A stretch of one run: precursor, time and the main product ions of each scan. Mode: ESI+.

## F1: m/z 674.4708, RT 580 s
{"MZ": [674.461, 209.082, 671.517, 672.589, 671.459, 471.420, 226.953, 672.504, 246.903, 237.103, 188.877, 605.400, 293.201, 671.633, 387.153, 671.586, 251.092, 251.125, 387.317, 430.931, 475.296, 181.084],
 "intensity": [999, 384, 378, 244, 224, 220, 217, 217, 207, 204, 200, 197, 194, 187, 184, 180, 177, 174, 174, 174, 174, 170]}

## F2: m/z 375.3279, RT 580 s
{"MZ": [373.154, 331.154, 218.090, 277.133, 317.143, 319.200, 319.143, 373.240, 375.333, 253.163, 81.984, 223.099, 299.128, 177.095, 171.116, 316.156, 317.172, 332.212, 318.135, 248.255, 225.102, 321.176],
 "intensity": [999, 689, 643, 586, 563, 494, 482, 482, 482, 448, 436, 413, 413, 402, 390, 390, 390, 390, 356, 344, 298, 275]}

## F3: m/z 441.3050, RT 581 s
{"MZ": [315.157, 371.180, 171.001, 267.151, 111.111, 316.166, 348.293, 135.083, 309.131, 309.166, 74.964, 312.198, 427.844, 123.051, 279.201, 158.966, 209.070, 320.331, 439.321, 311.281, 215.067, 293.132],
 "intensity": [999, 707, 430, 414, 406, 374, 374, 366, 366, 366, 357, 357, 357, 349, 349, 341, 333, 333, 333, 325, 317, 317]}

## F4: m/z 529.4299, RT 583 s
{"MZ": [529.426, 527.427, 441.290, 459.358, 527.276, 259.123, 431.354, 149.101, 305.218, 311.148, 443.330, 195.164, 444.433, 345.128, 442.963, 434.218, 122.932, 135.001, 158.961, 351.958, 431.277, 457.386],
 "intensity": [999, 653, 473, 473, 356, 297, 283, 278, 273, 253, 234, 229, 229, 224, 224, 219, 214, 214, 214, 214, 214, 214]}

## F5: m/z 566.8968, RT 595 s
{"MZ": [226.951, 362.925, 227.959, 430.939, 563.331, 565.375, 158.965, 563.521, 153.051, 294.940, 563.505, 565.362, 171.061, 197.086, 321.717, 433.399, 565.314, 237.096, 564.520, 430.908, 289.681, 362.962],
 "intensity": [999, 521, 249, 245, 217, 194, 192, 181, 169, 162, 151, 151, 135, 128, 126, 126, 126, 123, 117, 114, 112, 112]}

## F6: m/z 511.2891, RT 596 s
{"MZ": [142.939, 509.346, 508.577, 158.958, 397.221, 171.064, 81.890, 508.334, 228.236, 509.259, 337.173, 509.372, 247.241, 123.077, 453.314, 284.151, 304.159, 385.187, 120.113, 171.098, 508.884, 54.063],
 "intensity": [999, 860, 823, 777, 731, 721, 620, 601, 546, 546, 537, 509, 500, 490, 490, 481, 481, 481, 472, 462, 462, 453]}

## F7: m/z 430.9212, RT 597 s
{"MZ": [158.963, 226.950, 429.232, 429.369, 396.100, 116.989, 210.228, 343.220, 249.179, 291.226, 303.171, 413.255, 332.182, 227.956, 267.125, 371.263, 371.297, 218.195, 294.185, 334.247, 429.329, 283.152],
 "intensity": [999, 979, 223, 195, 154, 149, 143, 141, 138, 138, 136, 136, 131, 128, 128, 128, 128, 123, 123, 123, 120, 118]}

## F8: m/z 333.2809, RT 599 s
{"MZ": [331.203, 140.970, 103.955, 173.132, 331.178, 205.087, 181.091, 171.056, 153.095, 164.091, 135.953, 208.786, 331.238, 193.120, 280.942, 130.022, 217.128, 233.116, 276.163, 163.129, 128.951, 274.141],
 "intensity": [999, 680, 615, 538, 538, 516, 505, 494, 483, 461, 428, 406, 406, 395, 373, 362, 362, 351, 351, 340, 307, 296]}

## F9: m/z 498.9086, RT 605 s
{"MZ": [158.963, 226.954, 496.315, 305.242, 230.928, 385.242, 102.044, 371.209, 497.281, 496.824, 172.061, 240.265, 115.074, 239.083, 251.133, 267.122, 324.143, 255.141, 139.073, 250.248, 330.250, 354.129],
 "intensity": [999, 684, 280, 186, 183, 180, 176, 176, 170, 164, 158, 158, 154, 154, 154, 154, 154, 151, 148, 148, 148, 148]}

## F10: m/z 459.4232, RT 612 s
{"MZ": [459.418, 373.254, 443.354, 457.402, 235.133, 315.167, 184.903, 237.138, 325.372, 367.972, 270.189, 387.270, 165.081, 402.183, 159.107, 263.175, 403.132, 309.162, 360.224, 403.252, 158.959, 191.141],
 "intensity": [999, 335, 267, 243, 198, 198, 195, 192, 181, 181, 175, 175, 168, 168, 164, 164, 164, 161, 161, 161, 157, 157]}

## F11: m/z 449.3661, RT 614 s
{"MZ": [447.287, 171.065, 166.053, 235.018, 279.145, 181.051, 447.387, 275.038, 446.254, 172.064, 321.164, 335.284, 395.254, 158.966, 391.338, 235.105, 181.081, 195.106, 237.130, 179.106, 211.107, 233.107],
 "intensity": [999, 401, 333, 313, 313, 309, 309, 289, 289, 274, 264, 264, 264, 255, 255, 245, 240, 240, 240, 235, 235, 235]}

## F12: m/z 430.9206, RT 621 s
{"MZ": [158.964, 226.953, 311.291, 375.321, 429.319, 429.255, 261.169, 415.287, 389.260, 91.983, 161.094, 90.988, 149.021, 171.001, 214.266, 176.043, 295.155, 400.111, 249.114, 312.240, 325.831, 293.173],
 "intensity": [999, 457, 299, 284, 270, 206, 187, 187, 183, 180, 168, 165, 165, 165, 165, 161, 161, 157, 153, 153, 153, 150]}

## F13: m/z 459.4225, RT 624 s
{"MZ": [457.397, 115.918, 275.176, 315.223, 365.170, 158.979, 404.235, 257.114, 193.079, 286.149, 414.263, 370.233, 227.084, 371.182, 414.036, 443.382, 456.312, 129.843, 243.084, 291.158, 283.113, 415.291],
 "intensity": [999, 658, 647, 636, 636, 624, 613, 590, 579, 579, 579, 567, 556, 556, 556, 556, 556, 534, 534, 534, 522, 522]}

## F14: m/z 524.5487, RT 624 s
{"MZ": [240.269, 311.294, 258.278, 268.300, 522.603, 283.259, 269.304, 241.269, 270.310, 312.300, 230.963, 286.318, 284.271, 522.328, 351.168, 273.020, 279.125, 354.316, 413.260, 433.287, 252.872, 189.011],
 "intensity": [999, 465, 413, 322, 313, 261, 225, 173, 164, 157, 148, 143, 139, 136, 125, 123, 123, 123, 120, 120, 116, 114]}

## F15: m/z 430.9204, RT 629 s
{"MZ": [158.967, 226.953, 429.299, 369.236, 184.882, 429.329, 428.241, 221.105, 101.063, 123.053, 123.077, 149.026, 172.064, 259.089, 429.160, 226.079, 233.123, 312.304, 311.314, 415.299, 233.074, 362.273],
 "intensity": [999, 869, 586, 463, 413, 413, 398, 384, 376, 376, 369, 362, 362, 362, 362, 348, 348, 340, 326, 326, 319, 319]}

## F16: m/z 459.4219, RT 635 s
{"MZ": [401.234, 457.401, 197.080, 233.116, 247.153, 231.141, 401.192, 168.150, 208.864, 249.200, 275.156, 253.043, 372.275, 292.796, 443.210, 193.084, 209.260, 421.249, 165.086, 167.105, 319.147, 457.250],
 "intensity": [999, 846, 791, 763, 749, 735, 735, 708, 693, 680, 680, 666, 666, 652, 652, 638, 624, 624, 611, 611, 611, 611]}

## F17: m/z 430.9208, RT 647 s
{"MZ": [226.951, 158.965, 373.300, 429.326, 90.975, 140.956, 429.371, 160.031, 374.185, 158.939, 159.971, 312.325, 333.206, 369.148, 235.131, 135.023, 279.113, 429.175, 253.132, 313.222, 428.320, 429.291],
 "intensity": [999, 804, 302, 292, 223, 218, 213, 156, 153, 129, 121, 119, 119, 119, 116, 114, 114, 114, 111, 111, 111, 111]}

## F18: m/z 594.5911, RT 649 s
{"MZ": [338.339, 339.345, 592.521, 283.268, 123.042, 313.331, 591.547, 591.387, 592.487, 297.113, 356.345, 96.088, 340.340, 456.963, 485.329, 280.120, 592.529, 267.127, 191.191, 289.154, 315.290, 301.175],
 "intensity": [999, 928, 649, 613, 556, 556, 492, 485, 485, 464, 449, 442, 428, 428, 428, 421, 421, 407, 392, 392, 378, 371]}

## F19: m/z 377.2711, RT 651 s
{"MZ": [251.120, 207.102, 375.261, 231.148, 247.165, 207.141, 287.201, 249.073, 93.068, 321.240, 225.156, 291.145, 177.079, 205.079, 289.252, 123.038, 137.095, 293.208, 313.226, 313.165, 375.313, 226.163],
 "intensity": [999, 626, 560, 549, 549, 538, 538, 527, 505, 494, 483, 472, 461, 461, 461, 450, 439, 428, 428, 406, 406, 395]}

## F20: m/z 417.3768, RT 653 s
{"MZ": [249.120, 379.310, 185.160, 417.375, 316.712, 221.054, 374.244, 121.065, 233.159, 333.213, 132.107, 315.220, 135.118, 155.107, 233.077, 341.191, 347.285, 275.167, 285.275, 137.092, 193.109, 317.211],
 "intensity": [999, 888, 841, 824, 809, 793, 793, 745, 745, 745, 730, 714, 698, 682, 682, 682, 682, 666, 666, 650, 650, 634]}

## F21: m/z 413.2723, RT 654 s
{"MZ": [107.093, 411.271, 165.122, 217.137, 411.338, 310.322, 157.049, 266.096, 355.174, 197.036, 251.095, 311.279, 371.164, 301.140, 125.017, 297.281, 132.112, 149.143, 293.099, 125.093, 366.162, 219.108],
 "intensity": [999, 914, 863, 846, 812, 796, 779, 762, 762, 745, 728, 711, 711, 677, 660, 643, 609, 609, 609, 542, 525, 508]}

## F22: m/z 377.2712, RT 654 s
{"MZ": [307.143, 333.203, 290.227, 112.118, 115.079, 194.089, 317.169, 375.258, 374.243, 249.115, 263.176, 165.051, 249.190, 331.271, 301.161, 319.191, 291.241, 318.143, 205.120, 283.127, 359.192, 331.148],
 "intensity": [999, 928, 857, 821, 821, 821, 767, 749, 732, 714, 714, 678, 678, 660, 642, 642, 624, 624, 607, 607, 607, 589]}

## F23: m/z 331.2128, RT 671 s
{"MZ": [331.215, 311.362, 249.127, 123.046, 148.120, 329.189, 107.045, 271.134, 232.825, 274.138, 248.923, 155.062, 240.219, 240.888, 210.147, 239.846, 201.140, 191.059],
 "intensity": [999, 527, 448, 433, 385, 370, 307, 307, 299, 291, 283, 260, 244, 244, 236, 236, 212, 150]}

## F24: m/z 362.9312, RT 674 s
{"MZ": [158.964, 361.277, 361.231, 345.168, 226.949, 90.981, 193.078, 261.147, 305.163, 219.139, 137.055, 251.135, 303.161, 310.878, 179.977, 289.234, 352.753, 205.997, 324.171, 356.377, 361.172, 235.100],
 "intensity": [999, 601, 310, 260, 253, 239, 236, 204, 204, 186, 183, 183, 183, 183, 176, 172, 172, 165, 165, 165, 165, 162]}

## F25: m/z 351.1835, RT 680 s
{"MZ": [349.196, 349.229, 150.016, 123.084, 221.119, 235.131, 177.784, 182.123, 137.111, 149.033, 158.020, 292.123, 262.759, 292.160, 304.159, 295.189, 153.093, 115.038, 181.086, 277.109, 193.095, 293.123],
 "intensity": [999, 444, 389, 340, 305, 284, 278, 278, 270, 270, 264, 257, 250, 250, 243, 236, 229, 222, 222, 222, 215, 215]}

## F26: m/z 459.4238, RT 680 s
{"MZ": [457.277, 457.394, 457.342, 207.143, 371.183, 175.034, 180.074, 221.856, 447.318, 104.114, 137.055, 233.071, 333.198, 123.040, 365.152, 182.098, 331.002, 335.274, 107.963, 305.176, 403.272, 153.051],
 "intensity": [999, 970, 957, 857, 857, 785, 785, 742, 728, 699, 671, 671, 657, 643, 643, 628, 628, 628, 614, 614, 614, 600]}

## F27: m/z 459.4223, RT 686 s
{"MZ": [459.418, 419.223, 279.189, 189.101, 233.117, 303.203, 457.300, 279.079, 226.961, 207.069, 307.164, 348.257, 269.141, 372.248, 149.111, 313.197, 319.236, 345.206, 373.350, 456.355, 77.893, 321.236],
 "intensity": [999, 688, 666, 644, 644, 644, 644, 633, 621, 611, 588, 588, 577, 577, 533, 533, 533, 533, 533, 533, 500, 500]}

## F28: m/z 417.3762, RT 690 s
{"MZ": [359.178, 401.299, 415.287, 151.040, 196.080, 305.100, 309.118, 257.120, 324.096, 331.187, 207.094, 268.036, 407.692, 289.099, 363.090, 121.050, 363.181, 371.217, 71.070, 251.127, 272.091, 233.107],
 "intensity": [999, 999, 680, 666, 652, 652, 624, 611, 611, 611, 597, 597, 597, 583, 583, 569, 569, 569, 555, 555, 555, 541]}

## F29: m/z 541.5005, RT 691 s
{"MZ": [282.280, 264.269, 256.274, 539.420, 319.224, 203.068, 158.959, 165.084, 265.273, 117.053, 175.034, 251.169, 283.283, 539.247, 226.973, 351.805, 465.305, 135.008, 369.209, 539.495, 211.097, 268.056],
 "intensity": [999, 877, 617, 512, 504, 451, 443, 443, 443, 434, 434, 434, 417, 417, 400, 400, 400, 391, 391, 391, 382, 382]}

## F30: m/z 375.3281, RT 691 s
{"MZ": [373.217, 325.110, 117.064, 317.041, 222.912, 306.132, 182.126, 107.089, 316.153, 57.003, 319.187, 345.165, 149.140, 291.237, 245.110, 193.150, 235.125, 321.168, 193.092, 263.127, 317.218, 359.217],
 "intensity": [999, 604, 560, 560, 538, 538, 527, 516, 472, 461, 450, 439, 428, 428, 406, 395, 395, 395, 373, 373, 362, 340]}

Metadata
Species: Homo sapiens
Acquired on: maXis
Preparation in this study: UPLC separation with high-resolution qTOF MS on a Bruker maXis.
Material: sputum
Method: UPLC, Bruker maXis
Clinical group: cystic fibrosis
Study: UPLC May 2014 CF Sputum
